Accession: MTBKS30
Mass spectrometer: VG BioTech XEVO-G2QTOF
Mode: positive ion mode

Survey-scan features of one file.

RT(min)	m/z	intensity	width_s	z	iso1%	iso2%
3.03	515.114	5.6e2	1	-	-	-
3.03	186.960	4.3e2	1	-	-	-
3.03	261.127	5.9e2	3	-	-	-
3.03	517.140	4.6e2	1	-	-	-
3.04	443.226	4.7e2	2	-	-	-
3.04	169.979	4.1e2	2	-	-	-
3.04	498.011	3.9e2	1	-	-	-
3.05	270.008	6.3e2	1	-	-	-
3.05	762.106	4.0e2	1	-	-	-
3.05	762.122	8.1e2	1	-	-	-
3.05	601.091	6.9e2	1	-	-	-
3.05	1063.304	3.7e2	2	-	-	-
3.06	551.137	3.9e2	1	-	-	-
3.06	543.654	3.6e2	1	-	-	-
3.06	145.070	3.6e2	1	-	-	-
3.06	401.159	7.0e2	1	-	-	-
3.06	544.136	7.4e2	4	-	-	-
3.06	728.169	5.2e2	2	-	-	-
3.06	145.063	3.9e2	1	-	-	-
3.06	558.607	7.3e2	1	-	-	-
3.06	551.126	6.2e2	2	-	-	-
3.07	145.066	4.4e2	3	-	-	-
3.07	176.153	4.3e2	1	-	-	-
3.07	358.111	4.7e2	1	-	-	-
3.07	731.178	4.4e2	4	-	-	-
3.07	561.618	3.9e2	2	-	-	-
3.07	708.188	4.5e2	1	-	-	-
3.07	764.129	3.9e2	1	-	-	-
3.07	270.008	5.0e2	2	-	-	-
3.07	764.113	4.2e2	2	-	-	-
3.07	543.648	9.2e2	1	-	-	-
3.07	135.045	7.1e2	3	-	-	-
3.07	728.180	5.9e2	2	2	100	-
3.07	377.090	4.7e2	2	-	-	-
3.08	708.180	5.2e2	2	-	-	-
3.08	1090.236	4.1e2	1	-	-	-
3.08	515.119	9.7e2	1	-	-	-
3.08	515.114	7.9e2	2	-	-	-
3.08	913.204	9.8e2	2	2	86	-
3.08	173.134	3.8e2	1	-	-	-
